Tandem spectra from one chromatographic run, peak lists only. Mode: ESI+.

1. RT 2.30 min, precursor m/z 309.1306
109.0676:263 115.0414:236 181.0324:250 206.9780:149 209.9598:175 226.1516:243 240.9747:142 244.1538:175 249.1073:182 260.0663:203 270.9887:175 276.0609:216 283.0431:101 284.0390:122 291.1310:182 309.1335:999

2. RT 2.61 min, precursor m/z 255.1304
87.0438:232 190.9997:192 191.1125:136 195.0981:999 196.1047:224 197.1110:136 213.0705:168 230.9234:264 235.9529:184 236.9175:200 236.9451:120 255.1294:248

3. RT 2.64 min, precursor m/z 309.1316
101.0592:108 123.0890:72 161.1297:80 169.0485:80 223.8960:108 250.0576:128 257.0784:132 272.0912:60 274.1482:68 289.1464:108 290.1292:72 290.8862:92 291.1647:100 293.1799:112 300.1187:88 306.6851:68 307.1107:76 309.1313:999

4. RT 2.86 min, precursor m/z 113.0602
101.5262:250 113.0594:999

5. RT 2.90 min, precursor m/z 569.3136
120.0807:62 185.0874:58 199.0925:69 219.0476:62 246.1899:56 272.0190:60 301.0234:42 309.0508:39 317.8474:46 322.8696:52 389.0460:48 439.8875:64 456.9321:73 464.4765:46 482.9707:66 486.9529:58 505.1193:42 518.2777:48 539.1252:46 539.1669:75 549.1360:62 569.3155:999

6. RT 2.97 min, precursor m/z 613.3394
219.0684:54 255.0265:66 271.1496:52 332.8654:61 337.1629:63 371.0837:56 421.8083:63 425.1564:56 455.4778:56 461.2379:59 474.7176:75 484.4560:59 497.3220:77 529.7891:59 529.9312:56 542.9659:54 549.0198:75 551.2619:89 559.0228:54 576.2933:115 602.6770:54 613.3424:999

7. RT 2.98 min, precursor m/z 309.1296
89.0620:192 115.0841:178 139.0386:192 139.0739:185 195.0892:237 201.0871:133 222.9646:170 241.0799:274 248.9538:252 257.9640:163 267.2124:141 281.0899:155 290.1669:178 291.1551:229 293.1496:141 307.1465:192 309.1333:999

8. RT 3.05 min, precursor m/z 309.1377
113.0613:279 114.0885:152 133.1035:76 139.0479:254 154.8868:203 181.0832:186 182.0681:237 223.1309:212 244.0106:169 252.1753:212 267.1081:220 270.1075:279 272.0355:203 276.1104:229 286.9833:271 290.0954:195 291.1377:237 306.1240:220 307.1527:152 307.1911:102 309.1338:999

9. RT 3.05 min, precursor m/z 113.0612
113.0593:999

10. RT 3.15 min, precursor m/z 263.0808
153.0309:224 155.0353:353 159.0859:207 173.0593:336 187.0838:250 219.1209:181 228.0659:207 229.1347:224 245.0704:207 247.0652:164 251.1102:284 257.0622:267 263.0801:999

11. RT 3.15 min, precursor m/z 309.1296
115.0753:161 137.0961:74 193.9666:105 197.9250:118 209.1205:149 215.8961:124 217.0476:168 240.0878:143 244.0351:124 245.0721:81 264.3029:37 299.9183:335 306.7824:93 307.1481:267 307.2569:93 309.1303:999

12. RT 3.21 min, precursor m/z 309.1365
113.0583:248 121.0277:90 152.9821:166 199.0872:73 233.0012:137 236.1336:64 247.0628:81 250.1085:60 263.8862:132 267.1768:94 273.1185:149 274.1091:60 274.1355:120 280.0127:94 291.0965:209 291.1339:999 291.8963:102 292.1039:73 292.1348:470 293.1361:77 307.1531:64 309.1366:884

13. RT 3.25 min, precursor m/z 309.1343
135.0891:339 146.0809:376 201.1264:174 208.1169:220 223.8215:275 233.1832:156 251.2155:339 252.2100:247 254.8768:348 265.0096:192 269.9242:220 270.0649:192 273.1401:211 289.1261:247 291.1377:412 292.1273:165 293.1356:202 304.0854:257 307.1596:174 309.1335:999

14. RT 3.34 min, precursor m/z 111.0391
81.5231:387 88.0249:324 90.5263:999 98.5109:270 99.5320:746 99.7422:117 99.9970:108 100.5334:261 102.4009:90

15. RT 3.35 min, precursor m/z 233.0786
123.0868:571 151.0715:571 161.0034:892 179.0549:999 179.1402:963 204.9374:820

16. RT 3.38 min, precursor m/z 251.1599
175.0034:118 193.0773:191 206.0676:228 216.9362:154 218.0610:44 230.9259:198 232.1016:272 234.9372:242 234.9487:184 235.0837:213 244.0289:162 251.1620:999

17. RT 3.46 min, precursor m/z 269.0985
165.0901:163 214.9178:198 217.9178:227 227.0935:85 231.0086:205 252.9038:205 269.1023:999

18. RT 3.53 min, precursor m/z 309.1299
108.0405:232 136.0699:136 156.0141:431 160.0571:328 160.1227:248 169.0408:256 193.1412:192 208.1686:248 230.8960:88 245.0725:184 249.1358:200 250.1748:967 263.1003:232 278.9003:48 289.9360:136 293.1766:264 299.9015:224 309.1320:999

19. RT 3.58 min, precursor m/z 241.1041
123.0803:198 137.0965:198 156.9958:156 178.0864:170 180.1065:156 200.1675:156 200.2379:156 221.9220:213 222.0852:312 223.0983:170 223.1311:156 241.1052:999

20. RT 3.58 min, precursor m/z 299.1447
95.0843:212 123.0758:230 135.1054:141 147.0502:212 187.0297:186 228.1596:186 237.1566:327 241.0860:283 242.1168:318 244.9293:195 250.0988:230 253.1331:283 266.1359:300 269.9244:274 270.1732:106 274.8908:195 281.9219:230 283.0767:168 284.1499:230 287.1522:318 299.1477:999

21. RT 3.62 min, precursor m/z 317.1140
86.0914:246 107.0486:664 127.0757:185 133.0462:240 134.0749:253 137.1034:233 138.0307:192 146.0232:246 149.0650:198 150.0599:178 159.0033:212 170.0677:198 177.0037:185 177.0514:287 185.0170:267 185.0373:198 189.0149:212 191.0189:212 237.2240:205 298.1144:185 315.1916:342 317.1179:999

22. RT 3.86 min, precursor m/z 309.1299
111.0417:144 145.0404:159 173.9302:119 180.0902:104 199.0923:80 203.0485:169 207.1124:104 212.8637:114 230.2033:144 230.9502:85 236.2524:383 241.1073:179 251.1640:89 270.9097:109 275.1942:129 291.1714:99 293.2084:129 307.1524:89 309.1273:999

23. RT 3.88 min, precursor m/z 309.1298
123.0822:168 135.9467:46 168.0942:137 175.0719:290 193.9028:244 195.0804:198 204.1339:183 222.0936:214 249.1889:168 252.1369:198 285.0934:198 297.8972:130 300.9055:236 305.0826:191 309.1331:999

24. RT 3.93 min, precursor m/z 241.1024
112.9490:54 131.0003:270 135.0820:261 170.0649:315 172.9834:216 189.0146:252 198.9490:153 212.9334:270 219.0277:279 220.0831:342 225.0326:171 225.1162:207 225.1461:207 227.9577:144 237.9082:279 241.1020:999

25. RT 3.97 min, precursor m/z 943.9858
211.1125:339 231.1017:206 307.0687:149 330.1346:149 357.1338:157 395.0273:173 417.1415:223 428.1380:322 521.0421:157 527.1238:272 570.9028:157 627.9124:190 663.1248:157 665.0596:215 701.4164:149 708.7085:165 725.2924:165 758.2510:149 767.6959:198 788.5215:206 913.3240:190 943.9953:999

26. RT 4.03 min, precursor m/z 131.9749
103.0507:268 113.9646:419 131.9760:999

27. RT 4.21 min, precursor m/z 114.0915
113.9630:270 114.0920:999

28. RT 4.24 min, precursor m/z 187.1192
102.9963:71 131.0027:241 144.0613:305 187.1203:999

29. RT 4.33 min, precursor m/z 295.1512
101.0613:165 145.0191:190 198.1357:206 207.0612:223 221.1928:190 222.2039:165 242.0084:149 250.2942:50 264.0770:173 266.8903:289 276.9319:173 277.1474:289 279.2233:198 280.9297:272 295.1518:999

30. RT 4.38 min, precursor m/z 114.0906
113.9675:222 114.0949:999

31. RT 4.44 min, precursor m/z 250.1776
121.1064:207 135.0012:288 172.0603:306 191.1400:234 195.0558:270 209.9483:144 212.9222:288 214.0978:315 230.9264:315 239.9402:180 250.1761:999

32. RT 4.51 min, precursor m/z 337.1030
107.0861:125 151.0982:95 222.9253:155 227.1225:208 245.0627:143 256.1306:202 306.1826:202 322.0895:125 335.1793:345 335.3908:131 337.1049:999

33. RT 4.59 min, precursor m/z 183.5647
97.9701:269 100.9911:101 101.0592:277 107.0842:260 113.9652:260 119.0020:210 124.9675:311 124.9882:395 131.9732:193 143.0004:562 145.0069:201 149.1318:285 159.9707:319 161.0139:512 163.0173:294 164.0372:143 172.0578:705 177.0380:277 178.9750:109 179.0259:772 181.0396:470 181.0646:999

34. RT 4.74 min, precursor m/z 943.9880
187.1059:658 191.0629:578 279.1134:868 339.2209:631 347.2269:578 498.4993:526 501.1841:999 528.0804:684 572.4462:631 573.2565:421 605.6823:789 653.1122:552 715.3038:552 733.8350:447 740.9517:578 801.1606:552 838.6166:763 852.2413:526 897.4517:500 899.7918:526 928.1479:473 937.4660:473

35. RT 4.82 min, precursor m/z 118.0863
101.0011:181 118.0890:999

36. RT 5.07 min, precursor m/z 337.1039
167.1067:185 200.9849:166 211.0283:213 248.8808:296 263.0901:194 269.1783:185 273.1858:148 276.8615:361 291.1235:166 308.9032:166 331.2061:240 335.2126:194 337.1046:999

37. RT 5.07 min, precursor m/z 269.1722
133.9639:207 173.9301:155 182.9367:215 207.1008:215 209.9564:207 231.0499:190 246.0238:241 265.9209:327 267.2052:129 269.1716:999

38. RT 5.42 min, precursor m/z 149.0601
105.0343:152 149.0601:999

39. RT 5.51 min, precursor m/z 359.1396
136.8981:147 139.0736:188 154.9306:165 162.1373:165 172.9414:317 179.1321:223 182.1056:147 190.9113:165 190.9514:282 191.9529:153 208.9594:159 227.0627:165 229.0717:165 249.0571:182 252.1308:170 297.2207:235 323.1240:200 341.1289:999 342.1331:282 348.7460:176 356.8215:165 359.1395:400

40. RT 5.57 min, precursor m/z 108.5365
90.5263:200 97.5192:215 98.5125:999 98.5267:207 99.5315:67

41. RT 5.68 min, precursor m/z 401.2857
93.0829:124 160.0266:109 215.1329:135 217.1413:166 231.1437:212 257.1163:129 258.1360:88 277.2592:124 298.1411:109 303.1896:83 317.0165:114 325.1704:67 336.2191:171 337.1838:98 341.1264:67 357.1483:72 365.1450:135 382.1587:160 382.3145:88 383.1560:93 395.7396:129 401.2858:999

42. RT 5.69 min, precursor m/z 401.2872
169.0975:109 211.9291:59 213.9255:114 230.9320:73 263.0903:109 269.9991:27 279.1362:127 290.9266:104 341.1275:100 343.1674:118 347.1298:59 352.1569:114 359.2253:141 382.1571:109 393.8169:104 397.0523:95 398.8440:104 398.9872:68 399.2497:64 401.2873:999

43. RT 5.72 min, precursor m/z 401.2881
225.9178:16 245.0131:69 247.0842:74 248.0744:47 274.0195:42 289.8137:37 295.8593:50 323.0770:53 329.2161:50 365.1378:74 369.3970:74 377.1382:58 380.1103:82 395.1738:103 399.3148:55 401.2884:999

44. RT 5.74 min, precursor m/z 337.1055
89.0599:749 119.0832:905 133.0873:531 175.1431:812 196.1277:843 196.1639:812 219.8763:343 229.0354:749 229.1650:781 258.1138:562 279.7521:562 281.1862:437 283.1498:406 303.1864:500 321.2467:562 335.2232:999 335.2727:999 335.3035:781

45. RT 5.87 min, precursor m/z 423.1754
179.1057:96 201.1774:122 222.9753:165 268.9894:113 297.1147:104 303.1591:113 305.0275:117 311.0462:113 313.6789:156 351.1269:117 367.9941:96 369.1717:109 370.1404:122 375.2151:139 385.2258:126 387.1522:143 388.1511:117 405.1592:999 406.1572:126 412.9308:139 421.2611:122 423.1771:317

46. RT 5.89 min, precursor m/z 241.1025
115.0777:559 150.9860:999 181.0592:529 182.0789:647 183.1716:705 207.1357:852 207.1701:559 208.0855:470 223.1668:676

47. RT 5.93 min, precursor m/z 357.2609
85.1056:98 147.0911:87 163.0947:104 190.9472:54 242.8950:20 252.8682:81 263.2973:81 269.0774:84 291.1987:54 296.2923:202 297.2929:94 310.2106:54 311.3129:111 341.1270:57 353.3916:54 355.1527:44 357.2622:999

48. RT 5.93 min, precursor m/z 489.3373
88.0499:242 202.0085:47 226.9398:187 242.2994:164 281.1964:250 355.1528:234 370.9835:133 374.1393:109 381.0817:187 385.1786:242 388.7709:156 422.0613:148 424.8152:133 439.2234:172 471.3386:133 475.7893:148 476.5715:203 485.8064:101 489.3398:999

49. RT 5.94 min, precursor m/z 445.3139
105.0333:215 222.9702:150 233.0707:150 259.2863:168 271.7858:132 274.9764:120 293.2583:144 305.2047:180 351.1252:144 364.8412:138 365.3701:174 373.1615:233 405.1635:161 408.2575:120 410.3243:155 424.1997:180 426.3147:132 427.1992:138 428.1815:257 429.1820:144 435.6955:150 445.3127:999

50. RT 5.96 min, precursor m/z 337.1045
129.0563:108 137.1310:135 195.1136:70 207.1351:130 210.0805:65 244.8600:216 253.8568:162 268.8745:81 272.1761:103 275.1873:81 284.2263:32 299.8767:108 307.9448:130 319.1831:108 325.8926:119 335.2132:162 337.1064:999

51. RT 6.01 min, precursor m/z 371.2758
109.0986:187 133.0183:187 161.0308:321 235.2156:196 238.9042:170 243.1895:152 253.1465:241 268.2674:214 271.1357:152 275.8518:232 306.9462:54 330.8727:277 335.1902:170 337.0522:178 344.1824:214 352.8858:143 353.0130:125 355.1865:259 357.0054:161 369.3020:187 371.2757:999

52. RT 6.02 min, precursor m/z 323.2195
142.9351:70 259.2058:114 305.2564:131 307.9100:136 321.1466:110 321.2394:215 323.2181:999

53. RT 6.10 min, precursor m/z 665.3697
103.0769:133 140.0686:177 283.2234:153 297.1277:157 313.2022:148 319.1867:123 327.2458:128 332.2035:123 337.2131:138 337.3412:143 365.1339:999 365.2859:128 366.1369:266 370.1625:143 384.8302:197 394.8646:148 399.1739:113 419.1772:118 442.1534:113 447.1938:207 463.2232:167 591.3476:143

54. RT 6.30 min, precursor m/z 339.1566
142.9400:178 143.1139:185 155.1100:137 165.1102:164 172.9967:130 193.1938:198 199.0700:192 233.1529:144 237.8654:178 242.9292:226 283.1435:198 292.1682:137 296.9017:137 299.1501:164 301.1443:157 314.1692:144 315.1300:192 317.1625:171 334.9211:198 337.1024:329 337.2373:376 339.1572:999

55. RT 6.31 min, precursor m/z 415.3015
118.9530:190 158.9028:156 171.0977:177 195.0640:156 199.0167:150 281.9317:102 311.2076:95 321.0972:190 380.1999:122 412.8698:95 413.1936:143 413.2220:116 415.2986:999

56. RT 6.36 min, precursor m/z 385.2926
125.0300:190 136.9169:211 256.2269:155 292.9723:134 301.1895:162 303.9781:218 307.2053:113 333.1391:317 335.8368:141 351.1497:197 368.2809:56 369.1575:591 370.1559:141 383.1920:127 383.2748:162 385.2910:999

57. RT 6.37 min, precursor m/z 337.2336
113.1313:143 123.0427:185 133.0875:132 152.0817:111 153.1248:111 167.0222:180 220.9677:116 250.8615:127 273.8583:132 285.1847:32 291.1888:122 292.8972:48 307.0726:159 309.1840:143 310.9128:106 316.1421:90 319.2978:116 328.1839:79 337.2337:999

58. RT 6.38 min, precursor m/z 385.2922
172.9444:120 175.0511:67 208.9482:160 271.1986:173 286.8316:113 333.1378:213 334.1673:120 351.1567:100 352.2435:206 369.1586:313 370.1596:100 372.8926:107 383.2701:107 385.2904:999

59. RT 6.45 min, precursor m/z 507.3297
171.1027:142 181.0776:124 204.1169:95 208.1483:118 223.0444:165 303.8803:95 329.8667:95 338.1576:118 347.1967:148 363.2223:124 369.1711:118 372.1655:189 377.1535:112 423.2975:112 429.3460:112 467.2441:189 489.4736:183 501.0362:106 504.3224:112 505.2754:100 505.3381:130 507.3315:999

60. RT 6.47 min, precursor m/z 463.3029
246.9208:159 261.1456:239 262.8443:133 275.1176:141 327.1877:248 336.2041:168 347.1329:230 354.8768:300 361.1938:221 385.2830:168 385.3143:239 390.0234:186 396.8174:141 397.8614:300 408.3046:195 426.1819:203 431.2619:283 438.8592:230 440.1826:159 461.2787:212 461.3300:195 463.3026:999

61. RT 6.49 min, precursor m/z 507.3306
159.1184:718 176.1511:718 177.1118:513 230.1124:410 247.0274:513 337.1837:410 345.1917:589 380.1718:461 383.1715:615 408.9934:487 417.1164:487 425.1879:513 429.3151:999 437.0841:513 441.1362:513 449.1571:307 498.4935:307 501.3477:513

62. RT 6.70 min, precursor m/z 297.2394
114.8744:37 175.0215:37 180.0150:125 195.9795:37 197.1913:112 240.8934:206 248.8774:150 254.2787:187 266.9900:125 277.8860:137 295.0541:69 297.2402:999

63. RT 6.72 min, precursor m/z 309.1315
109.1068:155 174.9004:170 184.8648:139 196.8085:118 207.0548:103 231.1436:124 243.1397:160 247.1088:124 253.9328:93 284.1926:124 299.9042:134 303.7133:72 309.1307:999

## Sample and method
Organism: Homo sapiens
Mass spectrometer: maXis
Method: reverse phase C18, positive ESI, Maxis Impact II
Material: skin swab, upper back
Clinical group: healthy
Time: Week 6
Project: Lululemon clothes study
Keywords: clothes, beauty
Accession: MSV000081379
